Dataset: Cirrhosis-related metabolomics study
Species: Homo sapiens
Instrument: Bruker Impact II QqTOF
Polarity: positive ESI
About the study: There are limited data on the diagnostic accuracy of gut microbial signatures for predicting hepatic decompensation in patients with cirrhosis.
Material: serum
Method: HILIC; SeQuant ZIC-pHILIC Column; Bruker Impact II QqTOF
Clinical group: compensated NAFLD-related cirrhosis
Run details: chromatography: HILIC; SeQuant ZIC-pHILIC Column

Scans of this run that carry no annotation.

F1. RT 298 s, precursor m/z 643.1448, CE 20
89.0595 (999), 103.0759 (792)

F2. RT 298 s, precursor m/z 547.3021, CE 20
104.1064 (599), 184.0732 (357), 414.3004 (999), 415.3030 (430), 432.3106 (664), 433.3172 (301), 544.3410 (148), 545.3414 (222)

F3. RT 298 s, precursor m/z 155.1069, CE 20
80.0502 (142), 92.0496 (351), 108.0443 (447), 110.0609 (243), 136.0388 (970), 137.0432 (146), 153.0663 (999)

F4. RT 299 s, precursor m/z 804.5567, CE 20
87.0436 (116), 89.0599 (469), 101.0593 (105), 103.0753 (316), 133.0852 (340), 147.1014 (209), 177.1121 (163), 191.1278 (149), 235.1541 (106), 496.3403 (999), 497.3438 (363), 498.3465 (100)

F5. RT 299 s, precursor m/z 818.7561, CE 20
85.0652 (304), 87.0803 (309), 89.0599 (840), 101.0955 (264), 103.0757 (522), 131.1054 (264), 133.0861 (674), 145.1228 (260), 147.1009 (497), 177.1118 (290), 191.1288 (316), 313.2738 (479), 393.2419 (999), 496.3383 (390)

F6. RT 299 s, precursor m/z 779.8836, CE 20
87.0807 (254), 89.0599 (999), 101.0599 (199), 101.0955 (189), 103.0753 (543), 133.0859 (588), 147.1014 (438), 177.1118 (179), 191.1271 (317), 205.1449 (218), 496.3438 (357)

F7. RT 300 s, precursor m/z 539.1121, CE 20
538.1276 (18), 539.1108 (999)

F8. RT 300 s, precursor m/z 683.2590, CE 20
89.0600 (999), 101.0965 (275), 103.0758 (412), 133.0861 (552), 147.1022 (283), 153.0660 (246), 177.1115 (284), 191.1269 (238), 333.1446 (570), 461.1573 (252), 511.2048 (224), 529.2084 (462), 530.2140 (228), 547.2196 (287), 629.2269 (390), 647.2413 (251), 663.4525 (558), 664.4612 (400), 665.2478 (245), 683.2545 (902)

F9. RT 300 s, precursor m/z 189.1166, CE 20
67.0535 (338), 95.0853 (999), 137.0964 (499)

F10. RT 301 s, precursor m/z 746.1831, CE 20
73.0294 (148), 87.0436 (144), 87.0798 (173), 89.0601 (999), 103.0756 (418), 115.1115 (169), 133.0854 (722), 147.1007 (291), 177.1119 (229), 191.1272 (226)

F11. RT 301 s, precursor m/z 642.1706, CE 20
89.0598 (999)

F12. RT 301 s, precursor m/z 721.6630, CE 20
87.0434 (274), 87.0809 (262), 89.0594 (999), 101.0970 (194), 103.0753 (570), 133.0858 (636), 147.1016 (433), 177.1109 (235), 191.1261 (309)

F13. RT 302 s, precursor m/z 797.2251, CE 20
87.0803 (144), 89.0601 (402), 101.0598 (94), 103.0752 (274), 133.0855 (382), 147.1015 (226), 159.1388 (91), 177.1116 (140), 191.1280 (158), 496.3409 (999), 497.3446 (358), 643.1568 (149), 644.1634 (111), 645.1651 (129)

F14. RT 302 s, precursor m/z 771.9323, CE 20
73.0641 (198), 87.0444 (254), 87.0806 (277), 89.0597 (999), 101.0591 (292), 101.0965 (236), 103.0754 (403), 117.0902 (230), 133.0856 (846), 147.1010 (494), 177.1120 (282), 191.1274 (295), 205.1416 (219), 583.2518 (243)

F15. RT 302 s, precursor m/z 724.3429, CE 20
87.0811 (208), 89.0595 (999), 101.0602 (205), 101.0969 (199), 103.0753 (478), 117.0899 (163), 133.0864 (739), 145.1214 (204), 147.1018 (338), 159.1382 (190), 177.1118 (310), 191.1276 (306), 205.1437 (163)

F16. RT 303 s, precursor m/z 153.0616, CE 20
80.0497 (151), 92.0494 (558), 108.0446 (419), 110.0599 (230), 126.0556 (84), 136.0393 (681), 137.0404 (77), 153.0653 (999)

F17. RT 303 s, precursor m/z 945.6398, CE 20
89.0604 (24), 133.0865 (24), 463.2304 (76), 464.2380 (27), 496.3402 (999), 497.3434 (308), 498.3463 (59), 510.3543 (29), 945.6495 (30)

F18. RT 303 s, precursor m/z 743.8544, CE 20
87.0436 (202), 87.0804 (238), 89.0596 (999), 101.0594 (135), 103.0748 (610), 133.0862 (522), 147.1016 (242), 177.1120 (216), 191.1278 (245), 205.1436 (170)

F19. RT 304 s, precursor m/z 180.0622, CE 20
96.0440 (145), 105.0338 (999), 135.0545 (201)

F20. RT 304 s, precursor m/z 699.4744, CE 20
89.0594 (999), 103.0760 (606), 129.0910 (204), 133.0861 (705), 147.1011 (366), 177.1107 (280), 184.0725 (311), 191.1292 (235), 205.1421 (190)

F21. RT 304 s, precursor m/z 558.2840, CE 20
347.2224 (999), 348.2257 (262)

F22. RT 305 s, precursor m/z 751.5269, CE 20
73.0289 (163), 87.0432 (226), 87.0803 (180), 89.0599 (999), 101.0598 (197), 101.0964 (166), 103.0755 (444), 117.0905 (147), 133.0858 (691), 147.1009 (412), 161.1158 (208), 177.1114 (276), 191.1270 (225), 301.1172 (380)

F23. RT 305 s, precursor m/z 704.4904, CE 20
87.0805 (219), 89.0593 (983), 101.0603 (265), 101.0958 (267), 103.0756 (470), 133.0855 (999), 147.1015 (556), 177.1120 (357), 184.0731 (832), 191.1270 (262), 518.3186 (255)

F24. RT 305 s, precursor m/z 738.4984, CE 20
73.0640 (121), 87.0437 (231), 87.0807 (197), 89.0595 (999), 101.0960 (120), 103.0756 (407), 133.0862 (660), 147.1002 (366), 177.1108 (255), 191.1263 (240), 205.1436 (160), 301.1189 (358), 496.3417 (122)

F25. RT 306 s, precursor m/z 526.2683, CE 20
86.0962 (29), 104.1072 (488), 105.1107 (30), 184.0728 (594), 185.0770 (50), 287.2000 (62), 463.2333 (151), 464.2365 (43), 506.3606 (39), 523.3588 (40), 524.3705 (999), 526.2656 (27)

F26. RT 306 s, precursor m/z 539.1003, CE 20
539.1111 (999)

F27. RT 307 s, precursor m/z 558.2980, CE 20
165.0907 (71), 329.2088 (106), 347.2225 (999), 348.2244 (210)

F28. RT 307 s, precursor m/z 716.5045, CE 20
87.0440 (167), 89.0594 (999), 101.0603 (142), 103.0755 (478), 129.0906 (160), 133.0857 (662), 147.1010 (379), 177.1114 (239), 191.1275 (309)

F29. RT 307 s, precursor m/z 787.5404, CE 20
73.0279 (155), 73.0648 (179), 85.0654 (168), 87.0439 (266), 87.0804 (166), 89.0594 (999), 101.0588 (209), 101.0971 (163), 103.0756 (451), 133.0859 (693), 147.1020 (373), 177.1109 (233), 191.1287 (183), 249.1665 (151)

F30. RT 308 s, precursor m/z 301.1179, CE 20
255.1128 (999)

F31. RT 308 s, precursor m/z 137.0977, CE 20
92.0488 (999)

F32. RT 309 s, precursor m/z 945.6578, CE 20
463.2329 (43), 496.3400 (999), 497.3428 (301), 498.3450 (58), 945.6540 (34)

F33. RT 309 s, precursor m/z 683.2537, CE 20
89.0601 (655), 103.0754 (328), 133.0861 (310), 147.1021 (179), 177.1121 (133), 191.1276 (181), 315.0960 (235), 317.1158 (205), 333.1436 (290), 461.1584 (290), 479.1694 (178), 511.1972 (174), 529.2050 (494), 530.2063 (236), 547.2171 (204), 587.2147 (133), 629.2266 (219), 630.2311 (134), 647.2355 (162), 663.4598 (317), 664.4653 (247), 665.2487 (184), 683.2550 (999)

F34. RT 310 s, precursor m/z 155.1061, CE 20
92.0495 (298), 108.0448 (396), 110.0593 (149), 136.0392 (770), 153.0653 (999)

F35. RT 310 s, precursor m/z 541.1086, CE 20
104.1069 (25), 184.0722 (41), 301.1199 (35), 539.1111 (999), 541.1110 (613)

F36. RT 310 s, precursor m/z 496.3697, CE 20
86.0962 (43), 104.1070 (699), 105.1107 (46), 184.0728 (999), 185.0767 (64), 313.2738 (21), 478.3303 (61)

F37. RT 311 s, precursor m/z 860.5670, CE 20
87.0810 (196), 89.0591 (864), 103.0752 (392), 133.0862 (721), 147.1016 (309), 177.1116 (279), 393.2404 (227), 414.3006 (999), 415.3064 (490), 432.3097 (974), 433.3172 (381), 450.3192 (992), 451.3230 (269), 496.3441 (197), 860.5654 (744)

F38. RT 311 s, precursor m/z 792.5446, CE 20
87.0435 (62), 87.0796 (91), 89.0596 (460), 101.0599 (90), 101.0965 (95), 103.0752 (217), 115.1130 (63), 129.0916 (77), 133.0856 (364), 145.1210 (82), 147.1020 (178), 161.1162 (63), 177.1110 (112), 191.1272 (99), 235.1534 (80), 496.3415 (999), 497.3447 (128), 643.1602 (95), 792.5502 (70)

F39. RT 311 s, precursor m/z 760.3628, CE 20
73.0648 (127), 85.0648 (117), 87.0436 (165), 87.0809 (126), 89.0593 (999), 101.0590 (166), 101.0976 (182), 103.0757 (367), 115.1122 (105), 133.0856 (855), 145.1208 (110), 147.1020 (446), 161.1169 (121), 177.1130 (135), 184.0735 (304), 191.1280 (173), 205.1436 (118), 301.1183 (361), 758.5607 (330)

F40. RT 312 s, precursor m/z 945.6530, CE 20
496.3405 (999), 497.3439 (310), 498.3480 (63), 945.6544 (34)

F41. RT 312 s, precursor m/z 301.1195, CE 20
255.1128 (999), 301.1195 (952)

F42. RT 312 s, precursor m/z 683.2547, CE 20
87.0439 (143), 89.0598 (508), 101.0598 (135), 103.0756 (506), 133.0857 (438), 147.1010 (323), 159.1367 (143), 177.1120 (259), 191.1304 (194), 315.0972 (145), 333.1440 (325), 461.1544 (304), 479.1669 (170), 511.1991 (282), 529.2086 (455), 530.2133 (144), 547.2210 (251), 607.3876 (136), 629.2237 (305), 630.2290 (136), 647.2349 (158), 663.4555 (282), 664.4559 (304), 665.2482 (240), 683.2569 (999)

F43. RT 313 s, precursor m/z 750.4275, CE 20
87.0435 (87), 87.0800 (121), 89.0597 (417), 101.0593 (75), 101.0967 (52), 103.0753 (146), 117.0918 (70), 129.0931 (45), 133.0858 (338), 147.1017 (142), 161.1163 (65), 177.1113 (96), 191.1273 (109), 205.1418 (55), 301.1182 (999), 302.1214 (153), 750.4277 (157)

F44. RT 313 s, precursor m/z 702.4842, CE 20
87.0434 (127), 87.0809 (118), 89.0595 (999), 101.0599 (139), 103.0758 (416), 117.0905 (171), 133.0860 (795), 147.1010 (245), 159.1394 (132), 177.1125 (205), 184.0735 (398), 191.1287 (196)

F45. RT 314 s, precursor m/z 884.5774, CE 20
87.0806 (114), 89.0597 (452), 103.0746 (207), 117.0907 (120), 129.0907 (112), 133.0862 (241), 147.1000 (265), 191.1272 (173), 414.3008 (730), 415.3065 (209), 432.3114 (628), 433.3122 (185), 450.3218 (999), 451.3258 (307), 496.3372 (147), 884.5684 (284)

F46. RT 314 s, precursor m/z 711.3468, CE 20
87.0445 (113), 87.0802 (116), 89.0599 (680), 101.0601 (76), 101.0963 (81), 103.0756 (348), 117.0908 (79), 133.0854 (571), 147.1010 (219), 159.1372 (87), 161.1160 (81), 177.1106 (160), 191.1274 (164), 301.1183 (999), 302.1200 (209)

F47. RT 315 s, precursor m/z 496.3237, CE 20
86.0965 (42), 104.1072 (704), 105.1112 (42), 184.0728 (999), 185.0767 (58), 478.3289 (59)

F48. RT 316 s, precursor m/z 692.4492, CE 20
87.0436 (152), 89.0597 (999), 101.0955 (145), 103.0757 (309), 117.0900 (180), 131.1072 (127), 133.0855 (603), 147.1018 (403), 177.1117 (255), 191.1280 (263), 414.3002 (851), 415.3045 (281), 432.3112 (644), 433.3144 (266), 450.3199 (919), 451.3254 (378), 692.4478 (175)

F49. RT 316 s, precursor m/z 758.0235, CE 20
73.0274 (142), 73.0650 (122), 85.0651 (232), 87.0435 (189), 87.0802 (219), 89.0594 (999), 101.0597 (270), 101.0958 (238), 103.0755 (670), 117.0905 (161), 131.1069 (141), 133.0858 (898), 145.1224 (200), 147.1019 (422), 159.1378 (151), 161.1164 (124), 177.1111 (227), 184.0728 (567), 191.1279 (360), 205.1425 (118), 221.1397 (137), 235.1522 (121), 301.1174 (414), 309.1818 (181), 755.5330 (136), 755.8602 (116)

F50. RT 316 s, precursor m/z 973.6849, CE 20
103.0754 (25), 450.3246 (34), 496.3423 (105), 497.3416 (38), 520.3377 (37), 521.3420 (40), 522.3556 (378), 523.3588 (109), 524.3712 (999), 525.3749 (296), 526.3776 (74), 973.6803 (39)

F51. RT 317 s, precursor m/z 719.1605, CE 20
73.0283 (153), 87.0806 (271), 89.0597 (999), 101.0601 (191), 101.0966 (165), 103.0752 (581), 117.0911 (129), 129.0906 (151), 131.1062 (160), 133.0853 (916), 145.1226 (134), 147.1021 (415), 161.1188 (151), 177.1110 (299), 191.1273 (271), 205.1423 (198)
